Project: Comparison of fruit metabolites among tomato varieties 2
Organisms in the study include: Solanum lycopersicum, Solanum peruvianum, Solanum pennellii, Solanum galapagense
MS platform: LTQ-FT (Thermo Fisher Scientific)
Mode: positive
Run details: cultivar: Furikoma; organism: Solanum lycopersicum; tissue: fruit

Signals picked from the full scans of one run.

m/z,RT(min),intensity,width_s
679.260,23.62,1.3e4,9
540.939,23.62,8.0e3,23
693.276,23.66,3.1e4,9
239.212,23.66,1.6e4,83
207.159,23.66,1.2e4,45
545.943,23.66,7.5e3,14
1101.661,23.66,7.5e3,50
1119.690,23.66,5.4e3,13
381.036,23.70,2.0e4,67
294.263,23.74,8.3e3,19
1118.720,23.81,3.1e4,292
382.029,23.81,1.3e4,50
541.281,23.85,2.4e4,65
541.615,23.85,1.0e4,28
199.029,23.85,9.6e3,15
309.997,23.88,1.4e4,15
625.274,23.88,6.2e3,15
198.185,23.92,1.9e4,50
391.284,23.92,1.1e4,100
195.088,23.92,8.0e3,112
1102.666,23.92,6.3e3,24
294.264,23.96,9.3e3,61
545.944,23.96,5.5e3,13
266.229,23.96,4.2e3,54
308.001,23.99,1.2e4,76
540.954,23.99,5.2e3,22
378.045,24.03,6.6e3,44
541.274,24.03,5.9e3,13
271.188,24.07,6.4e3,11
469.353,24.10,2.2e4,48
236.177,24.10,4.4e3,18
551.351,24.18,9.5e3,43
379.042,24.18,4.8e3,31
610.211,24.21,8.4e3,98
612.207,24.21,5.1e3,15
1120.725,24.25,1.1e4,42
1495.808,24.32,1.0e4,33
199.029,24.32,8.5e3,46
380.041,24.32,5.1e3,48
811.377,24.47,7.9e3,37
267.236,24.47,6.7e3,15
378.025,24.54,1.4e4,24
382.029,24.54,1.2e4,24
1120.726,24.54,7.2e3,47
381.035,24.61,1.9e4,56
551.351,24.61,1.2e4,18
377.046,24.61,5.7e3,31
469.353,24.65,2.3e4,63
810.932,24.65,8.9e3,50
415.197,24.65,7.4e3,20
810.341,24.65,4.9e3,24
198.185,24.69,1.5e4,56
239.212,24.72,1.8e4,20
609.290,24.76,2.8e4,29
199.029,24.76,9.6e3,30
309.997,24.80,1.1e4,76
834.406,24.80,7.8e3,28
540.620,24.80,6.6e3,11
308.000,24.83,1.1e4,15
545.943,24.83,9.8e3,49
541.280,24.87,2.3e4,21
807.325,24.87,1.2e4,13
377.034,24.87,5.2e3,18
224.185,24.91,1.8e4,26
810.874,24.91,1.2e4,245
266.232,24.94,3.7e4,16
207.159,24.94,2.3e4,9
610.211,24.94,5.6e3,23
1103.698,25.01,9.8e3,41
1102.662,25.01,5.7e3,49
229.141,25.04,1.9e4,10
238.201,25.04,1.2e4,12
235.176,25.04,1.1e4,23
810.932,25.04,9.3e3,34
679.164,25.08,2.6e4,8
143.118,25.08,1.1e4,30
611.272,25.08,8.7e3,14
380.042,25.08,5.3e3,56
308.000,25.11,1.2e4,21
377.045,25.11,5.0e3,21
810.373,25.14,1.3e4,148
236.114,25.18,5.8e3,17
609.240,25.18,4.6e3,15
266.232,25.25,3.2e4,20
249.206,25.25,2.7e4,29
551.351,25.25,1.1e4,34
376.041,25.36,2.7e4,47
143.118,25.36,1.0e4,18
207.159,25.40,1.6e4,31
545.943,25.40,1.6e4,11
199.029,25.40,9.1e3,32
309.997,25.44,1.3e4,62
1120.727,25.47,8.8e3,28
378.045,25.47,5.3e3,22
381.035,25.55,2.1e4,179
199.029,25.55,8.9e3,15
195.088,25.55,8.2e3,31
236.181,25.55,5.2e3,43
609.240,25.55,4.7e3,22
382.029,25.58,1.3e4,56
